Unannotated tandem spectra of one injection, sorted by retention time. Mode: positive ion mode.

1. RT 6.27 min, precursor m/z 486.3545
       m/z      Abund
=====================
   333.228          5
   316.225         20
   315.221        100
   245.137         13
   231.121          9
   227.127          5
   219.193         21
   191.087         25
   185.112          6
   173.075          4
   163.126         10
   149.109         43
   147.093          7
   145.076          5
   135.095          4
   125.109          5
   121.077          8
   119.061          4
   109.074          5
   109.038         12
   107.059          8
    93.041          5

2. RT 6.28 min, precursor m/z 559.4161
       m/z      Abund
=====================
   559.417        100
   557.460          2
   557.410         10
   556.387          5
   505.323          2
   503.397          3
   435.221          2
   421.255          2
   339.193          2
   315.214          3
   253.179          2
   177.092          5
   176.045          3
   166.067          3
   133.061          6
   124.016          2
   123.031          6
   122.072          2
   105.044          6
    97.072          3
    89.030          4

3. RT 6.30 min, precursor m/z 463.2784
       m/z      Abund
=====================
   463.281        100
   461.315         21
   461.254          7
   460.326          9
   460.264          5
   447.275          5
   405.317          6
   405.267          5
   355.213         19
   347.182          6
   340.295          5
   325.132          6
   296.114          5
   278.163          7
   176.039          5
   159.989          6
   158.983         21
   119.060          9
   118.060          6
   109.072          7

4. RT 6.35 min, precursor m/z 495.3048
       m/z      Abund
=====================
   495.305        100
   493.335          4
   493.283          1
   493.219          1
   436.309          1
   407.304          1
   406.301          2
   379.246          1
   373.226          1
   357.220          1
   356.216          6
   355.215         26
   337.266          2
   335.211          1
   289.127          1
   236.134          2
   204.084          1
   164.085          1
   163.052          1
   133.079          1
   109.076          2
    99.052          1

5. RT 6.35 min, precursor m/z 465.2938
       m/z      Abund
=====================
   465.294        100
   463.297         11
   463.232          3
   358.240          3
   357.228         20
   355.216          4
   299.058          3
   281.033          4
   213.093          3
   107.060          4

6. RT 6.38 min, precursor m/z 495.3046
       m/z      Abund
=====================
   495.304        100
   493.336          1
   463.276          1
   373.225          1
   357.221          1
   356.218          7
   355.215         31
   236.135          1

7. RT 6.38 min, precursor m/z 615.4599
       m/z      Abund
=====================
   615.459        100
   613.432          4
   612.409          2
   598.453          5
   597.441         10
   503.336          4
   479.213          2
   464.308          2
   320.219          4
   319.213         26
   307.158          2
   280.234          2
   219.113          2
   211.073          2
   175.112          2
   149.108          2
   140.043          2
   119.062          3
   109.075          2
    99.052          2

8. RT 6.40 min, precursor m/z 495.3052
       m/z      Abund
=====================
   495.304        100
   493.376          2
   493.331          2
   373.227          2
   369.236          1
   357.215          2
   356.218         11
   355.216         51
   263.223          2
   236.133          3
   172.998          1
   163.053          1
   154.987          1

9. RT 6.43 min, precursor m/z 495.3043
       m/z      Abund
=====================
   495.304        100
   492.373          2
   374.228          2
   373.225          2
   357.225          3
   357.196          1
   356.220         15
   355.214         65
   236.135          2
   163.050          2

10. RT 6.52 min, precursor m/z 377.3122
       m/z      Abund
=====================
   377.311         73
   375.296         23
   252.170          5
   251.163          6
   250.156          8
   249.150         13
   237.148          4
   225.149          4
   211.133          5
   197.112          7
   195.098          5
   173.112          5
   171.096         10
   160.099          7
   159.095         64
   158.083         14
   157.079        100
   149.109          7
   142.054          7
   135.093          4
   121.076          6
   107.059          8

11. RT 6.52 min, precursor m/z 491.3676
       m/z      Abund
=====================
   491.366        100
   489.318         10
   488.331          4
   453.329          5
   379.238          7
   357.192          5
   337.259          6
   135.054          4

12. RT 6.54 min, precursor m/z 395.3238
       m/z      Abund
=====================
   377.311         25
   375.294        100
   253.179         30
   252.169         25
   251.166         56
   250.158         38
   249.148         67
   235.132         27
   225.147         22
   223.131         35
   211.132         62
   209.114         23
   199.129         28
   197.112         44
   195.097         24
   185.113         21
   159.096         37
   157.079         51
   143.063         29
   109.075         33
    81.040         27
    69.037         32

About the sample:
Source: Chalciporus piperatus
MS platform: impact HD
This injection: material: mushroom fruiting body tissue; extract: methanol; setting: wild collected, mushroom festival, rural
Project: Mount Pisgah Mushrooms 2019 Samples
Accession: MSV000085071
